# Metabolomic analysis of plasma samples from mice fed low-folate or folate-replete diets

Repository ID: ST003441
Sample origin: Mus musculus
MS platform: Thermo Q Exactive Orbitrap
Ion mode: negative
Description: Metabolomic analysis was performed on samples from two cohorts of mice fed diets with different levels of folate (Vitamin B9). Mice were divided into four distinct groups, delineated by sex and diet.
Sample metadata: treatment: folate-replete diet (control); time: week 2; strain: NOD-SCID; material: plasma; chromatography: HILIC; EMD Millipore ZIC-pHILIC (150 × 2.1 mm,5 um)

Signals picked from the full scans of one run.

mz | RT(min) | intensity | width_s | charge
239.035 | 10.79 | 1.4e5 | 11 | -
201.052 | 10.79 | 1.2e5 | 8 | -
450.949 | 10.79 | 8.9e4 | 6 | -
335.063 | 10.79 | 7.6e4 | 9 | -
219.063 | 10.79 | 6.5e4 | 9 | -
224.916 | 10.79 | 5.3e4 | 6 | -
145.062 | 10.79 | 5.3e4 | 7 | -
323.063 | 10.79 | 3.9e4 | 11 | -
371.975 | 10.79 | 3.7e4 | 9 | -
166.018 | 10.79 | 3.6e4 | 7 | -
330.902 | 10.81 | 2.4e5 | 5 | -
284.948 | 10.81 | 2.2e5 | 6 | -
294.881 | 10.81 | 1.7e5 | 6 | -
390.869 | 10.81 | 1.4e5 | 6 | -
372.859 | 10.81 | 1.1e5 | 7 | -
313.891 | 10.81 | 8.7e4 | 7 | -
396.855 | 10.81 | 8.7e4 | 11 | -
253.924 | 10.81 | 8.1e4 | 6 | -
408.880 | 10.81 | 6.6e4 | 5 | -
94.983 | 10.81 | 5.8e4 | 6 | -
224.024 | 10.81 | 4.5e4 | 15 | -
314.889 | 10.81 | 4.5e4 | 12 | -
298.878 | 10.81 | 4.1e4 | 7 | -
355.089 | 10.81 | 4.0e4 | 11 | -
210.008 | 10.81 | 3.6e4 | 9 | -
259.013 | 10.83 | 2.6e5 | 12 | -
330.954 | 10.83 | 1.5e5 | 8 | -
261.029 | 10.83 | 1.0e5 | 8 | -
240.020 | 10.83 | 8.8e4 | 20 | -
176.944 | 10.83 | 6.6e4 | 8 | -
307.008 | 10.83 | 6.4e4 | 8 | -
254.920 | 10.83 | 4.7e4 | 5 | -
366.975 | 10.83 | 4.6e4 | 8 | -
302.052 | 10.83 | 3.5e4 | 24 | -
193.036 | 10.85 | 3.8e5 | 20 | -
333.060 | 10.85 | 3.1e5 | 9 | -
374.848 | 10.85 | 2.7e5 | 11 | 1
259.023 | 10.85 | 2.2e5 | 16 | -
392.858 | 10.85 | 1.3e5 | 11 | -
298.025 | 10.85 | 8.6e4 | 14 | -
256.918 | 10.85 | 6.0e4 | 22 | -
332.891 | 10.85 | 5.5e4 | 14 | -
434.814 | 10.85 | 5.3e4 | 15 | -
216.917 | 10.85 | 4.7e4 | 32 | -
394.847 | 10.86 | 4.5e5 | 12 | 1
139.007 | 10.86 | 3.0e5 | 9 | -
296.870 | 10.86 | 3.0e5 | 14 | -
308.058 | 10.86 | 2.8e5 | 45 | -
103.004 | 10.86 | 1.7e5 | 11 | -
315.880 | 10.86 | 9.7e4 | 13 | -
288.997 | 10.86 | 8.1e4 | 11 | -
316.878 | 10.86 | 7.7e4 | 12 | -
357.000 | 10.86 | 6.5e4 | 9 | -
238.900 | 10.86 | 5.9e4 | 31 | -
436.804 | 10.86 | 5.4e4 | 9 | -
410.920 | 10.86 | 4.7e4 | 6 | -
525.994 | 10.86 | 4.3e4 | 25 | -
419.012 | 10.86 | 3.7e4 | 21 | -
534.780 | 10.86 | 3.6e4 | 7 | -
356.862 | 10.88 | 2.2e5 | 28 | -
118.952 | 10.88 | 1.5e5 | 55 | -
237.903 | 10.88 | 7.6e4 | 14 | -
454.814 | 10.88 | 7.4e4 | 8 | -
135.945 | 10.88 | 6.8e4 | 13 | -
167.002 | 10.88 | 5.6e4 | 12 | -
518.820 | 10.88 | 5.5e4 | 14 | -
178.941 | 10.88 | 5.3e4 | 14 | -
504.012 | 10.88 | 4.1e4 | 16 | -
316.870 | 10.88 | 4.0e4 | 11 | -
434.852 | 10.88 | 3.9e4 | 31 | -
450.838 | 10.88 | 3.7e4 | 38 | -
552.803 | 10.88 | 3.7e4 | 14 | -
563.283 | 10.88 | 3.6e4 | 11 | -
412.883 | 10.90 | 3.3e5 | 15 | -
158.926 | 10.90 | 3.3e5 | 15 | -
512.824 | 10.90 | 3.1e5 | 12 | -
534.805 | 10.90 | 1.5e5 | 14 | -
412.870 | 10.90 | 1.2e5 | 16 | -
330.880 | 10.90 | 9.4e4 | 16 | -
196.895 | 10.90 | 7.5e4 | 14 | -
196.951 | 10.90 | 7.3e4 | 14 | -
296.895 | 10.90 | 5.5e4 | 20 | -
376.836 | 10.90 | 5.4e4 | 13 | -
510.861 | 10.90 | 5.3e4 | 8 | -
554.825 | 10.90 | 4.2e4 | 22 | -
390.901 | 10.90 | 4.1e4 | 7 | -
432.857 | 10.90 | 4.0e4 | 11 | -
526.824 | 10.90 | 3.7e4 | 11 | -
632.784 | 10.90 | 3.7e4 | 14 | -
576.762 | 10.90 | 3.5e4 | 11 | -
630.821 | 10.90 | 3.5e4 | 13 | -
80.965 | 10.92 | 3.1e5 | 11 | -
163.025 | 10.92 | 2.0e5 | 21 | -
474.813 | 10.92 | 1.7e5 | 11 | -
436.829 | 10.92 | 1.5e5 | 16 | -
197.013 | 10.92 | 1.2e5 | 20 | -
255.913 | 10.92 | 1.1e5 | 15 | -
532.844 | 10.92 | 9.5e4 | 18 | -
256.911 | 10.92 | 7.6e4 | 21 | -
156.937 | 10.92 | 6.4e4 | 34 | -
496.795 | 10.92 | 5.9e4 | 13 | -
152.927 | 10.92 | 5.4e4 | 52 | -
556.788 | 10.92 | 5.0e4 | 16 | -
176.944 | 10.92 | 4.8e4 | 8 | -
277.034 | 10.92 | 4.6e4 | 14 | -
428.847 | 10.92 | 4.1e4 | 11 | -
396.844 | 10.92 | 3.7e4 | 25 | -
168.991 | 10.94 | 1.6e5 | 11 | -
458.854 | 10.94 | 7.6e4 | 15 | -
98.974 | 10.94 | 7.2e4 | 27 | -
467.092 | 10.94 | 5.6e4 | 12 | -
540.802 | 10.94 | 4.3e4 | 24 | -
169.124 | 10.94 | 3.8e4 | 79 | -
454.839 | 10.96 | 1.7e5 | 21 | -
221.061 | 10.96 | 9.1e4 | 11 | -
378.888 | 10.96 | 7.0e4 | 18 | -
96.966 | 10.96 | 6.4e4 | 21 | -
654.766 | 10.96 | 6.0e4 | 13 | -
265.148 | 10.96 | 5.5e4 | 18 | -
574.800 | 10.96 | 5.0e4 | 16 | -
132.973 | 10.96 | 4.9e4 | 11 | -
321.064 | 10.96 | 4.5e4 | 8 | -
177.004 | 10.96 | 4.2e4 | 14 | -
352.862 | 10.96 | 3.9e4 | 31 | -
299.016 | 10.96 | 3.5e4 | 11 | -
480.832 | 10.96 | 3.5e4 | 44 | -
238.977 | 10.98 | 1.9e5 | 11 | -
133.008 | 10.98 | 1.2e5 | 8 | -
315.959 | 10.98 | 6.1e4 | 12 | -
360.877 | 10.98 | 6.0e4 | 14 | -
340.877 | 10.98 | 5.1e4 | 33 | -
230.992 | 10.98 | 4.3e4 | 11 | -
318.878 | 10.98 | 4.0e4 | 37 | -
351.038 | 10.98 | 3.8e4 | 7 | -
594.773 | 10.98 | 3.5e4 | 20 | -
198.918 | 11.00 | 3.6e5 | 33 | -
105.019 | 11.00 | 2.1e5 | 31 | -
434.865 | 11.00 | 1.9e5 | 21 | -
71.014 | 11.00 | 1.8e5 | 13 | -
254.937 | 11.00 | 1.5e5 | 12 | -
232.903 | 11.00 | 7.1e4 | 32 | -
237.981 | 11.00 | 6.4e4 | 12 | -
308.993 | 11.00 | 5.2e4 | 7 | -
72.993 | 11.00 | 5.1e4 | 12 | -
336.888 | 11.02 | 2.4e5 | 33 | -
275.022 | 11.02 | 1.5e5 | 8 | -
476.822 | 11.02 | 9.2e4 | 26 | -
438.854 | 11.02 | 5.3e4 | 19 | -
406.035 | 11.02 | 4.7e4 | 16 | -
274.026 | 11.02 | 4.4e4 | 7 | -
316.955 | 11.04 | 2.4e5 | 14 | -
182.997 | 11.04 | 1.3e5 | 12 | -
272.948 | 11.04 | 1.2e5 | 13 | -
386.970 | 11.04 | 6.4e4 | 6 | -
401.070 | 11.04 | 3.5e4 | 8 | -
436.866 | 11.04 | 3.4e4 | 26 | -
394.932 | 11.06 | 6.1e4 | 14 | -
252.974 | 11.06 | 6.1e4 | 11 | -
189.004 | 11.06 | 5.5e4 | 13 | -
289.034 | 11.06 | 3.8e4 | 7 | -
221.947 | 11.06 | 3.7e4 | 12 | -
194.869 | 11.08 | 2.0e5 | 187 | -
392.944 | 11.08 | 1.3e5 | 16 | -
280.910 | 11.08 | 9.3e4 | 32 | -
456.847 | 11.08 | 6.7e4 | 33 | -
230.913 | 11.08 | 4.3e4 | 15 | -
371.067 | 11.08 | 3.8e4 | 93 | -
232.911 | 11.08 | 3.4e4 | 12 | -
314.966 | 11.10 | 4.2e5 | 16 | 1
358.888 | 11.10 | 1.1e5 | 32 | -
346.126 | 11.10 | 4.1e4 | 11 | -
391.947 | 11.10 | 3.7e4 | 18 | -
460.836 | 11.10 | 3.5e4 | 25 | -
424.050 | 11.12 | 1.6e5 | 19 | 1
235.992 | 11.12 | 1.1e5 | 18 | -
313.970 | 11.12 | 1.1e5 | 15 | -
238.911 | 11.12 | 7.4e4 | 35 | -
314.113 | 11.12 | 5.1e4 | 7 | -
308.100 | 11.12 | 4.8e4 | 8 | -
416.829 | 11.12 | 4.2e4 | 32 | -
335.158 | 11.14 | 9.8e4 | 12 | -
278.921 | 11.14 | 4.8e4 | 45 | -
316.887 | 11.14 | 3.5e4 | 46 | -
96.977 | 11.16 | 1.4e5 | 15 | -
260.911 | 11.16 | 9.8e4 | 41 | -
175.947 | 11.16 | 9.6e4 | 37 | -
220.900 | 11.16 | 9.3e4 | 41 | -
298.878 | 11.16 | 6.0e4 | 26 | -
176.944 | 11.16 | 5.4e4 | 9 | -
380.870 | 11.16 | 5.3e4 | 33 | -
299.094 | 11.16 | 4.9e4 | 14 | -
158.944 | 11.18 | 9.1e4 | 71 | -
428.017 | 11.18 | 4.6e4 | 38 | -
330.902 | 11.20 | 3.4e5 | 32 | -
390.869 | 11.20 | 1.8e5 | 22 | 1
276.896 | 11.20 | 1.4e5 | 44 | -
356.899 | 11.20 | 6.5e4 | 37 | -
348.913 | 11.20 | 6.0e4 | 33 | -
314.889 | 11.20 | 5.8e4 | 24 | -
307.152 | 11.22 | 3.1e5 | 11 | 1
294.881 | 11.22 | 2.0e5 | 31 | -
372.859 | 11.22 | 1.5e5 | 14 | 1
235.914 | 11.22 | 1.3e5 | 33 | -
258.992 | 11.22 | 1.3e5 | 14 | -
313.891 | 11.22 | 1.2e5 | 31 | -
254.921 | 11.22 | 8.4e4 | 34 | -
405.129 | 11.22 | 7.7e4 | 11 | -
187.109 | 11.22 | 7.4e4 | 13 | -
294.906 | 11.22 | 5.5e4 | 38 | -
486.857 | 11.22 | 4.2e4 | 8 | -
416.866 | 11.22 | 3.8e4 | 41 | -
421.067 | 11.24 | 1.6e5 | 16 | -
338.888 | 11.24 | 1.2e5 | 43 | -
408.880 | 11.24 | 1.1e5 | 27 | -
253.924 | 11.24 | 8.6e4 | 32 | -
293.136 | 11.24 | 6.6e4 | 11 | -
286.014 | 11.24 | 5.0e4 | 71 | -
337.892 | 11.24 | 4.1e4 | 20 | -
136.950 | 11.26 | 6.3e4 | 58 | -
136.962 | 11.26 | 5.6e4 | 50 | -
230.997 | 11.26 | 5.3e4 | 17 | -
426.891 | 11.26 | 3.8e4 | 33 | -
439.097 | 11.28 | 7.2e4 | 11 | -
260.893 | 11.28 | 6.4e4 | 27 | -
176.944 | 11.28 | 6.2e4 | 8 | -
331.902 | 11.28 | 5.5e4 | 30 | -
161.010 | 11.28 | 4.2e4 | 12 | -
332.900 | 11.28 | 4.1e4 | 33 | -
261.008 | 11.30 | 1.2e5 | 18 | -
200.944 | 11.30 | 6.5e4 | 58 | -
217.036 | 11.30 | 5.2e4 | 9 | -
390.955 | 11.30 | 4.6e4 | 13 | -
339.889 | 11.30 | 3.6e4 | 11 | -
203.104 | 11.32 | 1.6e5 | 8 | -
236.911 | 11.32 | 8.7e4 | 37 | -
232.131 | 11.32 | 8.2e4 | 14 | -
289.116 | 11.32 | 7.0e4 | 11 | -
372.972 | 11.32 | 3.7e4 | 27 | -
328.938 | 11.34 | 8.5e4 | 12 | -
239.004 | 11.34 | 8.2e4 | 15 | -
387.970 | 11.34 | 7.3e4 | 13 | -
229.047 | 11.34 | 6.4e4 | 20 | -
316.982 | 11.34 | 3.7e4 | 18 | -
205.036 | 11.34 | 3.4e4 | 15 | -
75.009 | 11.35 | 1.2e5 | 25 | -
228.997 | 11.35 | 1.1e5 | 11 | -
466.944 | 11.35 | 1.1e5 | 13 | -
157.012 | 11.35 | 4.5e4 | 14 | -
261.026 | 11.35 | 3.6e4 | 13 | -
358.870 | 11.35 | 3.6e4 | 34 | -
388.967 | 11.37 | 2.9e5 | 13 | 1
152.987 | 11.37 | 2.4e5 | 11 | -
182.997 | 11.37 | 1.2e5 | 13 | -
317.100 | 11.37 | 6.0e4 | 11 | -
356.100 | 11.37 | 3.5e4 | 11 | -
310.989 | 11.39 | 1.5e5 | 14 | -
214.940 | 11.39 | 5.1e4 | 34 | -
444.083 | 11.39 | 4.3e4 | 12 | -
217.072 | 11.39 | 4.2e4 | 60 | -
309.993 | 11.39 | 4.2e4 | 15 | -
176.943 | 11.39 | 4.1e4 | 61 | -
348.956 | 11.39 | 3.6e4 | 11 | -
274.907 | 11.39 | 3.6e4 | 49 | -
196.929 | 11.41 | 1.1e5 | 72 | -
403.148 | 11.41 | 1.1e5 | 12 | -
289.105 | 11.41 | 7.4e4 | 9 | -
338.074 | 11.41 | 5.4e4 | 13 | -
192.920 | 11.41 | 4.3e4 | 68 | -
201.136 | 11.43 | 9.5e4 | 17 | -
189.052 | 11.43 | 9.5e4 | 13 | -
224.916 | 11.43 | 7.4e4 | 64 | -
252.147 | 11.43 | 3.8e4 | 28 | -
176.020 | 11.45 | 1.0e5 | 11 | -
104.035 | 11.45 | 5.6e4 | 12 | -
241.980 | 11.47 | 8.1e4 | 14 | -
271.991 | 11.47 | 4.5e4 | 11 | -
124.008 | 11.47 | 3.7e4 | 19 | -
208.935 | 11.49 | 1.2e5 | 56 | -
225.008 | 11.49 | 9.2e4 | 8 | -
219.136 | 11.49 | 5.8e4 | 13 | -
259.023 | 11.51 | 3.6e5 | 11 | 1
132.031 | 11.51 | 8.7e4 | 9 | -
256.896 | 11.51 | 5.0e4 | 53 | -
360.870 | 11.51 | 4.6e4 | 59 | -
309.081 | 11.51 | 3.4e4 | 44 | -
523.059 | 11.53 | 7.7e4 | 11 | -
179.020 | 11.53 | 6.0e4 | 11 | -
485.995 | 11.53 | 3.6e4 | 12 | -
432.093 | 11.55 | 1.8e5 | 11 | -
469.046 | 11.55 | 8.3e4 | 11 | -
175.036 | 11.55 | 7.0e4 | 9 | -
545.041 | 11.55 | 6.2e4 | 12 | -
567.025 | 11.55 | 4.0e4 | 12 | -
447.064 | 11.57 | 2.3e5 | 12 | 1
96.978 | 11.57 | 1.4e5 | 66 | -
246.062 | 11.57 | 9.5e4 | 11 | -
450.067 | 11.57 | 5.9e4 | 9 | -
304.062 | 11.57 | 4.9e4 | 13 | -
154.999 | 11.57 | 4.8e4 | 9 | -
215.057 | 11.57 | 3.8e4 | 39 | -
329.125 | 11.57 | 3.6e4 | 73 | -
303.084 | 11.59 | 2.9e5 | 9 | 1
285.073 | 11.59 | 1.3e5 | 11 | -
203.057 | 11.59 | 5.4e4 | 18 | -
554.139 | 11.59 | 4.2e4 | 11 | -
242.115 | 11.59 | 4.0e4 | 12 | -
158.083 | 11.59 | 3.7e4 | 14 | -
226.942 | 11.61 | 4.6e4 | 12 | -
275.089 | 11.63 | 3.8e5 | 11 | 1
184.986 | 11.63 | 1.9e5 | 21 | -
90.019 | 11.63 | 1.2e5 | 25 | -
286.913 | 11.63 | 5.2e4 | 61 | -
367.029 | 11.63 | 5.0e4 | 11 | -
859.538 | 11.63 | 3.7e4 | 46 | -
149.009 | 11.65 | 2.9e5 | 4 | -
390.042 | 11.65 | 8.8e4 | 11 | -
372.067 | 11.65 | 6.7e4 | 11 | -
394.101 | 11.65 | 6.1e4 | 10 | -
213.985 | 11.65 | 4.2e4 | 12 | -
324.130 | 11.67 | 5.4e4 | 10 | -
125.025 | 11.67 | 5.0e4 | 34 | -
293.892 | 11.67 | 3.5e4 | 46 | -
296.123 | 11.69 | 1.4e5 | 10 | -
372.119 | 11.69 | 6.7e4 | 11 | -
862.560 | 11.69 | 3.9e4 | 56 | -
351.058 | 11.75 | 3.5e5 | 11 | 1
292.892 | 11.75 | 1.4e5 | 51 | -
857.525 | 11.75 | 5.6e4 | 50 | -
236.922 | 11.75 | 4.1e4 | 61 | -
271.058 | 11.75 | 4.0e4 | 10 | -
118.999 | 11.77 | 1.0e5 | 12 | -
289.068 | 11.77 | 6.6e4 | 11 | -
261.073 | 11.77 | 4.4e4 | 8 | -
260.125 | 11.79 | 2.0e5 | 12 | 1
408.939 | 11.79 | 9.3e4 | 12 | -
330.961 | 11.81 | 3.0e5 | 12 | 1
170.992 | 11.81 | 5.0e4 | 13 | -
268.969 | 11.81 | 3.9e4 | 11 | -
235.122 | 11.81 | 3.8e4 | 45 | -
251.987 | 11.83 | 1.7e5 | 12 | -
238.128 | 11.83 | 4.9e4 | 72 | -
146.046 | 11.85 | 1.1e5 | 11 | -
149.003 | 11.85 | 7.1e4 | 11 | -
329.965 | 11.85 | 6.5e4 | 12 | -
79.957 | 11.85 | 4.3e4 | 8 | -
190.036 | 11.85 | 4.2e4 | 11 | -
310.903 | 11.87 | 8.6e4 | 50 | -
197.958 | 11.87 | 4.6e4 | 62 | -
233.925 | 11.87 | 3.9e4 | 49 | -
232.925 | 11.89 | 2.7e5 | 53 | -
155.947 | 11.89 | 6.9e4 | 43 | -
134.973 | 11.89 | 5.4e4 | 40 | -
277.145 | 11.89 | 3.7e4 | 84 | -
174.955 | 11.91 | 9.0e4 | 53 | -
140.979 | 11.91 | 5.0e4 | 42 | -
320.896 | 11.91 | 4.3e4 | 36 | -
210.932 | 11.93 | 5.6e4 | 56 | -
763.566 | 11.93 | 4.7e4 | 70 | -
482.940 | 11.93 | 3.7e4 | 12 | -
151.040 | 11.95 | 2.1e5 | 18 | 1
162.961 | 11.95 | 9.7e4 | 38 | -
221.155 | 11.95 | 5.5e4 | 69 | -
98.398 | 11.95 | 3.7e4 | 23 | -
186.000 | 11.97 | 5.4e4 | 13 | -
94.983 | 11.97 | 4.1e4 | 43 | -
199.960 | 11.97 | 3.7e4 | 15 | -
221.952 | 11.99 | 8.5e4 | 13 | -
200.969 | 11.99 | 7.5e4 | 14 | -
79.957 | 11.99 | 6.9e4 | 9 | -
112.937 | 11.99 | 5.7e4 | 13 | -
187.025 | 11.99 | 5.5e4 | 11 | -
280.904 | 11.99 | 4.4e4 | 44 | -
205.036 | 12.01 | 3.0e5 | 14 | 1
168.982 | 12.01 | 1.2e5 | 12 | -
205.973 | 12.01 | 1.2e5 | 13 | -
136.008 | 12.01 | 1.1e5 | 13 | -
238.109 | 12.01 | 1.0e5 | 81 | -
156.944 | 12.01 | 7.1e4 | 52 | -
252.979 | 12.01 | 6.7e4 | 6 | -
220.937 | 12.01 | 4.5e4 | 39 | -
335.903 | 12.01 | 4.2e4 | 43 | -
276.932 | 12.03 | 6.9e4 | 57 | -
122.968 | 12.03 | 6.4e4 | 42 | -
257.925 | 12.03 | 6.0e4 | 38 | -
206.047 | 12.03 | 5.5e4 | 45 | -
188.940 | 12.03 | 4.9e4 | 40 | -
858.529 | 12.03 | 3.9e4 | 15 | -
381.204 | 12.03 | 3.6e4 | 73 | -
202.974 | 12.03 | 3.6e4 | 15 | -
308.073 | 12.05 | 2.0e5 | 11 | -
336.899 | 12.05 | 1.6e5 | 56 | 1
313.005 | 12.05 | 1.4e5 | 18 | -
173.958 | 12.05 | 1.3e5 | 51 | -
639.138 | 12.05 | 1.2e5 | 13 | 1
209.031 | 12.05 | 9.2e4 | 18 | -
633.130 | 12.05 | 8.5e4 | 13 | 1
236.024 | 12.05 | 7.2e4 | 10 | -
396.866 | 12.05 | 5.1e4 | 24 | -
328.926 | 12.05 | 5.1e4 | 29 | -
145.099 | 12.05 | 4.6e4 | 19 | -
